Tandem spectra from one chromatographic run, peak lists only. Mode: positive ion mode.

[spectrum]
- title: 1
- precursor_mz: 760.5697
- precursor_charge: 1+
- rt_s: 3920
mz | RelativeIntensity
183.9563 | 999
741.7391 | 68
743.3544 | 57
282.2189 | 54
742.5709 | 50
186.0472 | 41
492.5577 | 31
448.4502 | 27

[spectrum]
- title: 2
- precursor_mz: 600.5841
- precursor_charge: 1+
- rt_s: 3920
mz | RelativeIntensity
95.0843 | 999
109.0997 | 505
250.2494 | 476
123.1153 | 425
121.0995 | 304
93.0687 | 289
107.0841 | 261
135.1150 | 242
263.2336 | 241
133.0991 | 207

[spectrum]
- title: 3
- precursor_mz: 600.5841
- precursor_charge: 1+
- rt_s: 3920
mz | RelativeIntensity
319.3139 | 999
265.2777 | 697
263.2955 | 537
320.3927 | 395
264.3165 | 271
177.1490 | 231
149.1233 | 197
163.1997 | 190
191.1694 | 162
261.2269 | 140

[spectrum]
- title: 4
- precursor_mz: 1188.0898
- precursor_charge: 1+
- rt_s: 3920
mz | RelativeIntensity
787.7668 | 999
1128.2854 | 968
582.6707 | 738
1153.2894 | 735
939.8816 | 685
709.6810 | 629
1169.9673 | 601
392.0193 | 457
1041.9629 | 414
1074.9592 | 400

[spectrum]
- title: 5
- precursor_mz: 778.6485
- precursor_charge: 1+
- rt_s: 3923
mz | RelativeIntensity
184.0495 | 999
185.0163 | 244
654.6383 | 225
186.0487 | 104
760.6367 | 28

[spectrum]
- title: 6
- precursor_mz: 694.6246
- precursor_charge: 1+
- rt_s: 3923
mz | RelativeIntensity
659.5954 | 999
677.7172 | 890
395.3492 | 675
676.6303 | 469
339.3659 | 444
694.6288 | 404
421.4498 | 249
311.0841 | 199
313.2997 | 191
367.3600 | 162

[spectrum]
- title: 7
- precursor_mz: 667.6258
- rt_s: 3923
mz | RelativeIntensity
311.2899 | 999
312.2933 | 879
309.2107 | 70
587.3950 | 67
389.4278 | 61
150.0749 | 60

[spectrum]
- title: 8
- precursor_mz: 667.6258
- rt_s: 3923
mz | RelativeIntensity
649.5012 | 999
283.3340 | 771
313.3620 | 548
650.6395 | 509
415.4411 | 482
311.3394 | 439
651.7294 | 379
606.7115 | 296
633.7892 | 272
644.8010 | 153

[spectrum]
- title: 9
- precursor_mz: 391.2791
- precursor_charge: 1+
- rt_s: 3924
mz | RelativeIntensity
293.3233 | 999
299.2393 | 570
317.2577 | 295
329.2334 | 162
222.2525 | 156
333.2032 | 125
263.3006 | 109
203.1254 | 95
384.1797 | 85
356.1279 | 84

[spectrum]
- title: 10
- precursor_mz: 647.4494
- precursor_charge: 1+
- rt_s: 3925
mz | RelativeIntensity
441.3193 | 999
591.4872 | 305
385.2506 | 101
347.1807 | 71
442.3828 | 26
535.4269 | 21

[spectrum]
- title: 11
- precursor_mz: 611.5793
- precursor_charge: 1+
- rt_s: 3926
mz | RelativeIntensity
593.6694 | 999
369.3598 | 168
368.3203 | 151
313.3171 | 98
367.3898 | 76
314.3573 | 51
340.2884 | 44
429.3150 | 36
452.4412 | 34
283.2264 | 34

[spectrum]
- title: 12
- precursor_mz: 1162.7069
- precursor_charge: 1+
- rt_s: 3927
mz | RelativeIntensity
1144.3652 | 999
1145.0712 | 931
1022.7875 | 847
773.6006 | 732
822.6050 | 706
388.9624 | 699
1119.6680 | 652
415.4521 | 606
645.8575 | 559
724.7258 | 480

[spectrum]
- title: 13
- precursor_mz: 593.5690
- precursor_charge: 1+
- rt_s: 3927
mz | RelativeIntensity
97.1000 | 999
111.1154 | 530
95.0844 | 501
310.3053 | 397
109.1000 | 364
98.1032 | 327
593.5756 | 251
121.0994 | 197
112.1187 | 185
110.1030 | 175

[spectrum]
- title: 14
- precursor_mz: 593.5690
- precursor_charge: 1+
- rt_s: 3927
mz | RelativeIntensity
575.6414 | 999
310.1256 | 984
387.2401 | 711
443.4879 | 563
385.0855 | 529
453.2577 | 490
533.8201 | 481
327.3792 | 470
576.7946 | 396
133.0873 | 390

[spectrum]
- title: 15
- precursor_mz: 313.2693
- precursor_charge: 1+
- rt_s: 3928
mz | RelativeIntensity
313.2693 | 999
257.2438 | 120
95.0843 | 118
109.0997 | 68
123.1152 | 49
239.2333 | 45
97.0999 | 38
137.1304 | 20
103.0740 | 14
111.1156 | 9

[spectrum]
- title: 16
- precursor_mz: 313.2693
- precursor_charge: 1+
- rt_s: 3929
mz | RelativeIntensity
257.2372 | 999
239.2845 | 879
109.0592 | 199
123.1464 | 198
81.0657 | 156
221.1954 | 124
137.1232 | 98
295.2934 | 60
165.1895 | 58
139.0936 | 40

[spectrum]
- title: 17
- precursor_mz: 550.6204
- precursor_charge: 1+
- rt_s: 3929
mz | RelativeIntensity
495.3326 | 999
239.2648 | 43
439.4073 | 40
265.2777 | 39
533.4827 | 37
219.1099 | 30
247.2084 | 29
189.0237 | 29
225.2017 | 29
322.2816 | 27

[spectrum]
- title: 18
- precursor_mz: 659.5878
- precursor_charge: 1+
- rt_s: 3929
mz | RelativeIntensity
659.5865 | 999
95.0843 | 443
264.2647 | 427
292.2957 | 328
109.0998 | 297
97.1000 | 295
265.2676 | 256
135.1149 | 222
121.0995 | 212
293.2993 | 190

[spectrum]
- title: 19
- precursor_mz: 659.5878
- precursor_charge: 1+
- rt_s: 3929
mz | RelativeIntensity
641.6790 | 999
321.2942 | 420
265.2528 | 318
264.2528 | 302
293.2670 | 294
640.7610 | 282
292.3050 | 260
585.6579 | 255
377.3357 | 191
349.3383 | 158

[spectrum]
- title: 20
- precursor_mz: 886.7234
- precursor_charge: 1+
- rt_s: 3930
mz | RelativeIntensity
868.8580 | 999
604.5078 | 335
868.0797 | 299
606.2319 | 294
478.2644 | 288
547.3563 | 209
753.2859 | 179
629.7880 | 177
658.8425 | 175
591.2114 | 167

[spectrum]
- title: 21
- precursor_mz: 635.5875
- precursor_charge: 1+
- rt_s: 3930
mz | RelativeIntensity
268.2958 | 999
269.2993 | 674
617.6337 | 185
97.0999 | 158
95.0843 | 154
111.1154 | 92
109.0997 | 80
265.2678 | 70
121.0994 | 68
286.3062 | 46

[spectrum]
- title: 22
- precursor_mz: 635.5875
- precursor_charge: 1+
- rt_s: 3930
mz | RelativeIntensity
617.6877 | 999
268.2807 | 118
269.2708 | 78
618.4468 | 48
367.4044 | 45
287.3514 | 30
339.3661 | 29
286.3265 | 24
616.5591 | 20

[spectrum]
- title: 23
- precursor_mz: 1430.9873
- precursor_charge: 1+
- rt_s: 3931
mz | RelativeIntensity
1381.9413 | 999
870.8744 | 934
1413.0950 | 835
1341.0168 | 821
1374.4093 | 728
356.2300 | 651
841.7042 | 546
641.5609 | 536
601.1684 | 490
1163.0985 | 455

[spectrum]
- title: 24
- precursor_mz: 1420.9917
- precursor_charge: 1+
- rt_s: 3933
mz | RelativeIntensity
1360.5283 | 999
1391.6962 | 688
871.4945 | 638
846.7633 | 575
774.7247 | 426
850.4601 | 393
853.3817 | 376
550.6522 | 339
1030.7233 | 331
577.2521 | 313

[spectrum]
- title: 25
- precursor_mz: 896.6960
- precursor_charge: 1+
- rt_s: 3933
mz | RelativeIntensity
377.2954 | 999
571.3931 | 984
490.2611 | 947
815.5790 | 888
544.4530 | 878
521.3514 | 870
632.5077 | 767
613.4763 | 697
877.9465 | 637
623.3512 | 610

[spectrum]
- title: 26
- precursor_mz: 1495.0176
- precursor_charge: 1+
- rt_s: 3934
mz | RelativeIntensity
720.7393 | 999
775.6644 | 758
748.8430 | 593
1476.3064 | 475
877.5479 | 438
1302.5720 | 402
721.8218 | 370
1435.3716 | 353
897.2657 | 346
803.5599 | 337

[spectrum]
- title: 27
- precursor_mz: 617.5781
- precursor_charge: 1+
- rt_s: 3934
mz | RelativeIntensity
97.1000 | 999
111.1154 | 464
95.0844 | 379
268.2961 | 286
109.0998 | 273
121.0996 | 151
123.1152 | 145
135.1149 | 127
149.1304 | 82
125.1306 | 77

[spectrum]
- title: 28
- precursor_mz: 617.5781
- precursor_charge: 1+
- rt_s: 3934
mz | RelativeIntensity
335.3861 | 999
363.3339 | 733
307.3353 | 633
361.3982 | 591
317.3190 | 586
599.7067 | 501
281.3059 | 401
375.3916 | 366
301.3475 | 362
289.2765 | 310

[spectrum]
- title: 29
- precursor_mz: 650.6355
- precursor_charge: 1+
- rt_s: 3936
mz | RelativeIntensity
443.3156 | 999
444.3231 | 780
632.7002 | 685
594.4439 | 586
442.3040 | 571
593.4720 | 183
441.3256 | 114
387.2260 | 107
386.1969 | 94
349.2346 | 70

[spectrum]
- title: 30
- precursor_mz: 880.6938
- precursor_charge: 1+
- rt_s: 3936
mz | RelativeIntensity
183.9670 | 999
739.7882 | 300
184.9615 | 246
821.6370 | 174
186.0954 | 77
593.6918 | 52
697.7429 | 38
594.6251 | 34
589.6237 | 34
695.5781 | 31

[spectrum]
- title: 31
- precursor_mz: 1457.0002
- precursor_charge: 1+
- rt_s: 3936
mz | RelativeIntensity
809.4796 | 999
749.8206 | 703
1353.0259 | 646
1439.6882 | 466
1412.9478 | 450
1400.8630 | 448
832.6255 | 419
896.4353 | 403
837.4435 | 395
1080.0558 | 385

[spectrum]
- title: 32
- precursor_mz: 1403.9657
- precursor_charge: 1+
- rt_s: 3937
mz | RelativeIntensity
756.4019 | 999
757.4548 | 466
755.4768 | 315
754.4440 | 152
1386.3921 | 110
1370.8542 | 42
1385.2552 | 37
1357.1693 | 34
1372.3495 | 31
1142.8739 | 27

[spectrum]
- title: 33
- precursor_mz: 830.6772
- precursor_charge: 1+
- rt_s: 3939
mz | RelativeIntensity
183.9543 | 999
689.6497 | 279
184.9841 | 273
185.9854 | 96
830.6697 | 76
812.8522 | 45

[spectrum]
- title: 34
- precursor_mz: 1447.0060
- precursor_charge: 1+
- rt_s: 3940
mz | RelativeIntensity
871.5319 | 999
854.5148 | 990
872.4886 | 918
853.6248 | 502
600.1081 | 486
828.4918 | 464
898.5956 | 445
845.5693 | 398
576.7029 | 368
899.6073 | 361

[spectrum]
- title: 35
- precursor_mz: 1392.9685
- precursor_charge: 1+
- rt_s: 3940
mz | RelativeIntensity
1346.9049 | 999
1375.1174 | 753
1374.2133 | 440
563.2785 | 417
1291.4333 | 353
1360.6666 | 352
665.4857 | 328
550.6940 | 314
1178.3236 | 298
1078.9015 | 260

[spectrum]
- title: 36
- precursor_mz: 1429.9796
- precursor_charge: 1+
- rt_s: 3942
mz | RelativeIntensity
1412.3595 | 999
1257.8790 | 386
1318.2234 | 315
853.8097 | 310
879.7139 | 288
1139.8497 | 287
1146.5267 | 281
1141.0651 | 277
875.2955 | 263
459.3481 | 256

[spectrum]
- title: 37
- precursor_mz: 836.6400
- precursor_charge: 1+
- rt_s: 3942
mz | RelativeIntensity
361.2685 | 999
476.3791 | 478
184.0704 | 470
378.4039 | 303
95.0844 | 179
146.9795 | 177
203.1766 | 171
129.0527 | 142
119.0836 | 138
121.0994 | 131

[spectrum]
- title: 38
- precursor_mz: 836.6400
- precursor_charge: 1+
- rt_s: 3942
mz | RelativeIntensity
777.6665 | 999
476.4089 | 832
818.8254 | 410
674.8856 | 368
656.8367 | 360
778.8806 | 261
303.2251 | 220
808.6235 | 218
673.6514 | 197
292.3590 | 189

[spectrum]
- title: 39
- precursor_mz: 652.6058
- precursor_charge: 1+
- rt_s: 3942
mz | RelativeIntensity
634.7586 | 999
408.1704 | 555
445.3595 | 464
596.5522 | 462
446.3433 | 391
637.1739 | 378
566.0203 | 375
397.4097 | 374
215.0755 | 325
530.0224 | 320

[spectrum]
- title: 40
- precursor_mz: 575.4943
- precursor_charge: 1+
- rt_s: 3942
mz | RelativeIntensity
575.4952 | 999
95.0844 | 535
121.0996 | 434
135.1149 | 412
109.0998 | 325
97.1000 | 289
237.2179 | 238
265.2489 | 229
149.1303 | 216
123.1152 | 203

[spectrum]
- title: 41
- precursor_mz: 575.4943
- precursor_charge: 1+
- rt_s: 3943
mz | RelativeIntensity
265.1760 | 999
237.1299 | 714
501.4275 | 438
321.2940 | 351
293.2492 | 191
247.1812 | 167
135.0008 | 149
219.2258 | 138
266.1226 | 106
339.2736 | 100

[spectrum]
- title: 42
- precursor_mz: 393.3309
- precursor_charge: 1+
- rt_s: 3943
mz | RelativeIntensity
393.3305 | 999
95.0844 | 894
294.3116 | 835
295.3148 | 783
109.0998 | 571
121.0996 | 370
97.1000 | 325
135.1149 | 243
123.1153 | 239
93.0687 | 214

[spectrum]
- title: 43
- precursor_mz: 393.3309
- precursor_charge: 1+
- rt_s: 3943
mz | RelativeIntensity
301.2451 | 999
319.2848 | 755
375.3597 | 222
205.1891 | 170
161.1097 | 167
295.2979 | 167
175.1941 | 107
219.1749 | 101
95.1059 | 94
135.1166 | 77

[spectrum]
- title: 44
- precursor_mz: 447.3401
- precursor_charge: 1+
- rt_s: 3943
mz | RelativeIntensity
149.0210 | 999
349.3597 | 65
167.0308 | 53
361.6560 | 51
277.0639 | 45
95.9112 | 39
130.0223 | 39
172.1886 | 37
92.0521 | 37
189.8025 | 36

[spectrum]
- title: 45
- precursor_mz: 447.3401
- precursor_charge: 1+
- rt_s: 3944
mz | RelativeIntensity
429.4067 | 999
418.9115 | 926
430.7258 | 577
405.7841 | 538
408.0487 | 408
310.7041 | 357
268.0901 | 337
248.9573 | 309
141.1876 | 282
296.2517 | 245

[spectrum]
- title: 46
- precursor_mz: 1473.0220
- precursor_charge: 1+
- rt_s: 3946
mz | RelativeIntensity
871.4277 | 999
897.5559 | 863
853.4375 | 613
898.4971 | 588
880.5250 | 539
872.4646 | 513
879.5605 | 447
854.4579 | 416
873.5493 | 268
899.4891 | 227

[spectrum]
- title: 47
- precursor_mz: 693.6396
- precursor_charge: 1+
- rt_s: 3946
mz | RelativeIntensity
184.0706 | 999
185.0742 | 150

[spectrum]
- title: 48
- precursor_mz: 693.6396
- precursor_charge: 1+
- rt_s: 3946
mz | RelativeIntensity
184.0575 | 999
675.8056 | 440
676.6572 | 287
185.0515 | 197
658.6558 | 163
311.3025 | 135
309.3330 | 102
437.3366 | 98
651.8470 | 85
635.7177 | 85

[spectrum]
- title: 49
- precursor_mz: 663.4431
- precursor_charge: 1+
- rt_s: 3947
mz | RelativeIntensity
607.4023 | 999
551.3245 | 140
644.7158 | 45
645.6574 | 43

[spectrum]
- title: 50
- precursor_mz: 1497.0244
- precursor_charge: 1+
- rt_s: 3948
mz | RelativeIntensity
895.5826 | 999
897.4587 | 477
877.5714 | 440
879.4032 | 419
896.6179 | 384
720.1420 | 337
880.5511 | 290
898.6199 | 250
777.1710 | 248
1479.1979 | 247

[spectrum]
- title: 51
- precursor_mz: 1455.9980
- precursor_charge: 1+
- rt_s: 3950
mz | RelativeIntensity
851.4064 | 999
879.5898 | 991
852.4700 | 541
1186.2117 | 488
720.6556 | 465
807.5983 | 461
880.3595 | 451
849.4609 | 433
878.7153 | 423
1396.2405 | 379

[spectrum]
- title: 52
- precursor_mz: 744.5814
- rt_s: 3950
mz | RelativeIntensity
744.5707 | 999
184.0881 | 298
726.8190 | 158
684.7438 | 105
603.8058 | 79
725.8623 | 68
380.1763 | 65
599.7714 | 60
501.6992 | 52
480.3564 | 48

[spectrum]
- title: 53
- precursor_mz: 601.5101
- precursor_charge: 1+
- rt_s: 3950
mz | RelativeIntensity
95.0844 | 999
109.0998 | 628
121.0996 | 435
135.1150 | 356
123.1153 | 337
97.1000 | 323
93.0688 | 249
107.0842 | 235
149.1303 | 218
601.5096 | 190

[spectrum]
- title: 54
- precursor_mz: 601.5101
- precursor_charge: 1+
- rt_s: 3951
mz | RelativeIntensity
265.2327 | 999
266.1884 | 608
263.3029 | 515
319.3014 | 482
528.6095 | 477
320.2878 | 434
264.2584 | 374
252.2327 | 302
546.5622 | 293
321.3407 | 278

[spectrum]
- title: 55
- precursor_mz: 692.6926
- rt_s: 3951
mz | RelativeIntensity
184.0791 | 999
460.3412 | 222
674.8999 | 221
404.2149 | 210
403.3181 | 171
348.1473 | 131
675.7193 | 68
459.3804 | 67
347.2342 | 51
634.6625 | 34

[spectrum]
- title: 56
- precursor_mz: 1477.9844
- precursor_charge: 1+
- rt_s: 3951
mz | RelativeIntensity
274.9650 | 999
602.5131 | 408
601.5103 | 302
603.5175 | 181
256.9547 | 107
275.9680 | 67
95.0845 | 64
184.0708 | 53
109.0997 | 37
276.9697 | 36

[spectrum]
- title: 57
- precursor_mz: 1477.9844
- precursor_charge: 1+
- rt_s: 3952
mz | RelativeIntensity
876.4991 | 999
875.5310 | 811
877.5131 | 348
601.4705 | 342
602.5565 | 336
603.6211 | 109
878.5973 | 80
874.5271 | 70
857.6276 | 46
858.5126 | 38

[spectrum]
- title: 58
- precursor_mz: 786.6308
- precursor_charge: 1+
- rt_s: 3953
mz | RelativeIntensity
184.0789 | 999
768.7195 | 363
392.3108 | 262
611.2974 | 128
505.0587 | 127
522.5330 | 104
742.7762 | 103
647.8050 | 96
726.7229 | 83
517.4559 | 76

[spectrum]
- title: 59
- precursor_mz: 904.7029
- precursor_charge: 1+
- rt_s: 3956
mz | RelativeIntensity
184.0134 | 999
763.7845 | 451
904.7113 | 87
592.5579 | 71
844.7063 | 45
887.0950 | 37
845.8234 | 31
619.8051 | 22
574.5913 | 22
721.7122 | 21

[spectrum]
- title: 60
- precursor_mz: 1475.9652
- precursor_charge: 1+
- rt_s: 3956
mz | RelativeIntensity
274.9652 | 999
601.5103 | 486
602.5137 | 323
256.9550 | 101
95.0844 | 67
265.2488 | 45
109.0998 | 40
263.2334 | 36
599.4944 | 32
121.0994 | 31

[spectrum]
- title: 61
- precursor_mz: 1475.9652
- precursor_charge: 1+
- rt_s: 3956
mz | RelativeIntensity
875.5691 | 999
876.5186 | 401
601.6235 | 345
602.6163 | 156
877.4825 | 93
873.5789 | 76
874.8317 | 75
857.5870 | 40
603.6252 | 33
878.5514 | 29

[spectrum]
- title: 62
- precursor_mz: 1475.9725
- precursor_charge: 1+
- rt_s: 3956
mz | RelativeIntensity
274.9653 | 999
601.5104 | 763
256.9550 | 105
95.0844 | 63
265.2487 | 58
599.4960 | 57
603.5255 | 55
875.4686 | 42
263.2327 | 40
109.0998 | 39

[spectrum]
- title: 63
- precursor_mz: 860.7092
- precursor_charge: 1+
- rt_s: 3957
mz | RelativeIntensity
184.0705 | 999
185.0745 | 79
385.2672 | 33
186.0743 | 30
387.2848 | 29
164.0058 | 29
817.5887 | 25
124.9981 | 23

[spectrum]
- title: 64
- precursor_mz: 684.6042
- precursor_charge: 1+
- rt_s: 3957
mz | RelativeIntensity
95.0843 | 999
467.4023 | 809
109.0998 | 750
439.3721 | 656
183.1716 | 444
123.1152 | 278
211.2024 | 179
97.0999 | 158
495.4334 | 108
137.1306 | 107

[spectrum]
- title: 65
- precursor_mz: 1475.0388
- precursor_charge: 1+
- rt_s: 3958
mz | RelativeIntensity
274.9649 | 999
601.5074 | 224
1298.6377 | 182
600.4914 | 163
599.4976 | 157
602.5063 | 123
1269.9038 | 109
95.0842 | 100
1264.0944 | 88
1185.6549 | 75

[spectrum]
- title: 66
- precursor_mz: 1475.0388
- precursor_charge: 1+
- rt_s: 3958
mz | RelativeIntensity
875.5168 | 999
873.5902 | 367
601.6116 | 350
874.5192 | 315
876.6125 | 241
599.5259 | 125
602.5562 | 115
600.5934 | 62
877.5308 | 56
855.4301 | 55

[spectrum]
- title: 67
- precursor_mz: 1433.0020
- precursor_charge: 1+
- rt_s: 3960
mz | RelativeIntensity
1226.2733 | 999
847.4011 | 576
1373.8269 | 561
831.4762 | 428
888.1289 | 324
1321.1451 | 309
503.8652 | 244
555.9504 | 237
1394.8416 | 221
806.0035 | 216

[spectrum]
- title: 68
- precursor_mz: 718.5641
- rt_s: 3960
mz | RelativeIntensity
184.0235 | 999
378.3462 | 310
434.5077 | 210
436.6531 | 160
643.6041 | 140
433.4546 | 118
322.2148 | 82
584.4517 | 79
266.2299 | 73
700.9535 | 68

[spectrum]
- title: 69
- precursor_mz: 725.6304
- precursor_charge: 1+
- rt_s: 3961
mz | RelativeIntensity
364.2430 | 999
365.2562 | 806
707.7095 | 465
666.5321 | 346
362.2886 | 314
439.4661 | 303
627.6216 | 267
682.7128 | 254
361.3848 | 205
706.7179 | 164

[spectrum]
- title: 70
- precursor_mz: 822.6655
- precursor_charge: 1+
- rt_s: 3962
mz | RelativeIntensity
184.0924 | 999
763.7388 | 454
661.0269 | 170
642.7147 | 169
292.3521 | 138
699.6830 | 108
724.6376 | 95
658.4947 | 94
577.7635 | 81
444.5172 | 78

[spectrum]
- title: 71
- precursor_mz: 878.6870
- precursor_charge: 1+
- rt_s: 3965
mz | RelativeIntensity
183.9696 | 999
819.6949 | 163
818.6298 | 103
835.6573 | 87
737.6901 | 56
592.5142 | 43

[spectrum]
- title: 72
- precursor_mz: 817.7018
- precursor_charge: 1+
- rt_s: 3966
mz | RelativeIntensity
184.0613 | 999
799.9672 | 485
693.6766 | 469
611.2874 | 315
605.6205 | 294
561.7816 | 271
694.8724 | 241
565.5452 | 184
809.4860 | 180
425.4361 | 177

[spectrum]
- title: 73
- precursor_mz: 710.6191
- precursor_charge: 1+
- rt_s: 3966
mz | RelativeIntensity
465.3871 | 999
521.4481 | 987
439.3720 | 890
411.3410 | 813
493.4179 | 596
95.0843 | 440
549.4794 | 411
109.0997 | 301
155.1407 | 276
211.2023 | 170

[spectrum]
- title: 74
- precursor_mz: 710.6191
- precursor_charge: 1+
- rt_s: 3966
mz | RelativeIntensity
439.3338 | 999
692.5750 | 879
521.5312 | 614
465.3956 | 503
493.4231 | 490
693.6013 | 383
411.4117 | 313
549.6411 | 305
565.5657 | 213
682.6046 | 187

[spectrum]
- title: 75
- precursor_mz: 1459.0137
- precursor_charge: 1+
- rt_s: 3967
mz | RelativeIntensity
856.5358 | 999
768.7164 | 909
1438.2300 | 715
642.3754 | 534
433.1997 | 515
1440.8656 | 502
1152.2467 | 481
810.6730 | 416
1441.7115 | 409
1190.0187 | 396

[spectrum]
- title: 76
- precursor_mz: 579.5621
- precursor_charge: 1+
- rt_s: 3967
mz | RelativeIntensity
95.0843 | 999
109.0998 | 826
97.0999 | 536
123.1152 | 417
239.2337 | 273
111.1152 | 250
297.2734 | 199
137.1302 | 189
99.1155 | 134
327.0745 | 132

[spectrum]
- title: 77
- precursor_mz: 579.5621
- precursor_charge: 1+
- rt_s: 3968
mz | RelativeIntensity
453.3958 | 999
454.3992 | 843
561.3295 | 703
152.1195 | 697
225.0859 | 688
267.2722 | 678
452.7608 | 533
323.2455 | 418
309.3734 | 379
281.2549 | 373

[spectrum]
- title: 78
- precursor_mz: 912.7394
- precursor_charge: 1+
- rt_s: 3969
mz | RelativeIntensity
574.4769 | 999
575.5471 | 606
489.2070 | 560
488.2675 | 555
893.9243 | 364
890.8320 | 359
407.3396 | 302
853.4586 | 252
902.3911 | 222
580.7295 | 221

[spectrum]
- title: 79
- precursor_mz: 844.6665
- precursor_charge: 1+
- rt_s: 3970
mz | RelativeIntensity
184.0537 | 999
661.5769 | 131
746.6095 | 84
817.0652 | 83
185.0363 | 66
593.4061 | 59
591.2595 | 59
517.4387 | 57
604.8220 | 56
577.6156 | 55

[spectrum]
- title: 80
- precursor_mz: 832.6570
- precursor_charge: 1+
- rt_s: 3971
mz | RelativeIntensity
184.0704 | 999
185.0741 | 245
691.6398 | 194
186.0746 | 176
187.0782 | 32
690.6345 | 25
95.0845 | 22
124.9983 | 20

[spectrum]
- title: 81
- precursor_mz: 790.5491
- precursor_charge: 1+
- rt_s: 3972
mz | RelativeIntensity
605.6622 | 999
183.9537 | 676
772.7255 | 90
185.0826 | 89
649.6792 | 70
606.7671 | 62
773.7638 | 59
186.1055 | 57
225.8900 | 47
647.6502 | 41

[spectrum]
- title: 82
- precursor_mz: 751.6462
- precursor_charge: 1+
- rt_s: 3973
mz | RelativeIntensity
184.0706 | 999
185.0741 | 331
186.0751 | 250
653.4827 | 109
388.2885 | 58
387.2867 | 46
121.0988 | 37
362.2684 | 34
169.8824 | 34
339.1025 | 30

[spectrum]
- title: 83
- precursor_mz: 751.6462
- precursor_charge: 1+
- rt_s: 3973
mz | RelativeIntensity
184.0589 | 999
733.4841 | 968
653.5498 | 850
391.2627 | 641
364.2901 | 574
390.3777 | 570
365.2427 | 531
734.6698 | 498
392.3228 | 471
735.5258 | 410

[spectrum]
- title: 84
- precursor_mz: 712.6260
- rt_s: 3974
mz | RelativeIntensity
551.4865 | 999
412.3444 | 574
466.3907 | 488
467.3936 | 466
439.3643 | 444
550.4826 | 436
440.3756 | 436
413.3469 | 420
438.3600 | 397
441.3784 | 371

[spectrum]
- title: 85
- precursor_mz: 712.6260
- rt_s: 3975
mz | RelativeIntensity
551.5637 | 999
412.4755 | 353
438.4691 | 343
441.4806 | 331
440.4933 | 326
466.5600 | 325
550.5459 | 317
695.8947 | 292
467.5598 | 251
413.4900 | 237

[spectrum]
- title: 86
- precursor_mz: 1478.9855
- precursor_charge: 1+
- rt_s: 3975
mz | RelativeIntensity
877.5540 | 999
876.5226 | 802
878.5378 | 677
875.5355 | 393
603.6613 | 391
602.6741 | 293
601.5682 | 254
879.5979 | 222
604.6262 | 143
605.6403 | 92

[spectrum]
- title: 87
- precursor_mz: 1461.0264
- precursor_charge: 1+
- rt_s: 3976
mz | RelativeIntensity
885.5443 | 999
871.5695 | 812
602.5817 | 735
601.6243 | 612
859.9084 | 599
858.7224 | 581
860.6155 | 452
861.4199 | 415
881.6178 | 385
1412.6799 | 305

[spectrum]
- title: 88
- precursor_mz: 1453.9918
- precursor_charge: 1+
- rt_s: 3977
mz | RelativeIntensity
1452.4399 | 999
850.5089 | 741
851.5616 | 604
878.4939 | 579
576.5427 | 384
879.6388 | 380
891.5201 | 329
849.6460 | 309
577.5295 | 263
605.5884 | 252

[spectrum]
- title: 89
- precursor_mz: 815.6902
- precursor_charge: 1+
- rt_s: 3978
mz | RelativeIntensity
184.0170 | 999
774.6420 | 87
185.0396 | 78
692.6853 | 76
415.4094 | 71
186.0998 | 62
593.9385 | 61
517.2184 | 59
560.5829 | 58
533.1985 | 56

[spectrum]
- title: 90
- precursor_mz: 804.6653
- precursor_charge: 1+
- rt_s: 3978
mz | RelativeIntensity
183.9971 | 999
185.0244 | 277
186.0375 | 106
663.6290 | 54

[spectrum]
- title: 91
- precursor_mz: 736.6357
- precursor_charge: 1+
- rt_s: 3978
mz | RelativeIntensity
575.5374 | 999
437.4260 | 952
465.4713 | 929
719.6431 | 325
547.5485 | 265
493.4899 | 58
467.4877 | 36
438.0636 | 35
576.2203 | 24
519.5339 | 24

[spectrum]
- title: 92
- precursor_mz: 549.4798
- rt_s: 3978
mz | RelativeIntensity
549.4802 | 999
95.0844 | 262
109.0998 | 195
97.1000 | 125
123.1153 | 109
135.1150 | 106
121.0996 | 98
265.2491 | 82
211.2026 | 82
237.2181 | 80

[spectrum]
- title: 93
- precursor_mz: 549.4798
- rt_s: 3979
mz | RelativeIntensity
549.4831 | 999
265.2197 | 236
211.2102 | 133
237.2004 | 120
321.3425 | 118
239.2667 | 117
313.1926 | 71
123.0409 | 55
165.1799 | 41
314.8212 | 36

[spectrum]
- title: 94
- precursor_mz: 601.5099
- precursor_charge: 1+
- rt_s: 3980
mz | RelativeIntensity
601.5105 | 999
95.0844 | 706
109.0998 | 448
121.0995 | 339
135.1149 | 320
123.1152 | 258
97.1000 | 232
265.2488 | 223
263.2331 | 184
149.1303 | 177

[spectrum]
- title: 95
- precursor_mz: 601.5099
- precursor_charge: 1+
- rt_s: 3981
mz | RelativeIntensity
265.2087 | 999
319.2162 | 882
263.2001 | 535
545.6102 | 248
321.3007 | 240
247.1966 | 239
527.5863 | 227
245.2724 | 174
249.1630 | 172
149.1029 | 164

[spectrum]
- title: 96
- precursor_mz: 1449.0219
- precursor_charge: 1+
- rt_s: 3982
mz | RelativeIntensity
873.5728 | 999
848.7147 | 965
849.5386 | 683
875.5244 | 661
876.5249 | 614
601.5771 | 602
573.6062 | 552
874.6244 | 516
575.6008 | 475
871.6547 | 421

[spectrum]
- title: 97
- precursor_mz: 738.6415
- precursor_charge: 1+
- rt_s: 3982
mz | RelativeIntensity
537.5663 | 999
425.4972 | 757
466.4940 | 255
720.7072 | 210
680.6534 | 202
731.0959 | 160
615.6487 | 157
658.4811 | 139
350.2790 | 130
538.7809 | 127

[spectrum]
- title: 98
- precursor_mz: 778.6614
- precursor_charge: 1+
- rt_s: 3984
mz | RelativeIntensity
183.9992 | 999
185.0409 | 208
654.6388 | 171
186.0428 | 66
634.6840 | 65
593.6453 | 59
392.3830 | 57
522.5114 | 41
760.6219 | 33
734.5952 | 27

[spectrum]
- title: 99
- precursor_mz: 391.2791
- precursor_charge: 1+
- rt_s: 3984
mz | RelativeIntensity
299.2479 | 999
294.2654 | 997
373.4589 | 675
195.1356 | 279
155.0578 | 269
233.2728 | 267
177.1399 | 214
225.0706 | 144
235.2691 | 142
266.3014 | 121

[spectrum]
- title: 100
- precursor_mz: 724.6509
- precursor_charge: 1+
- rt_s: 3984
mz | RelativeIntensity
361.2691 | 999
364.2557 | 354
266.2806 | 204
203.1769 | 201
119.0840 | 194
129.0527 | 139
95.0847 | 131
133.0994 | 128
121.0995 | 125
91.0531 | 123

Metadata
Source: Homo sapiens
Mass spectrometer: LTQ Orbitrap Velos
Preparation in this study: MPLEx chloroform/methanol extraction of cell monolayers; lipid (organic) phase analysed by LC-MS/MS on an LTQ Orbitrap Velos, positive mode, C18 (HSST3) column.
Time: 24 h
Strain: Calu-3
Material: cultured lung cells, lipid extract
Extract: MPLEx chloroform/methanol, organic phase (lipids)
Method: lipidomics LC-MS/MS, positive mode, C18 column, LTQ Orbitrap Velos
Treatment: mock infection
Dataset: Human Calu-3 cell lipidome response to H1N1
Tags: omics, lipidomics, H7N9
Repository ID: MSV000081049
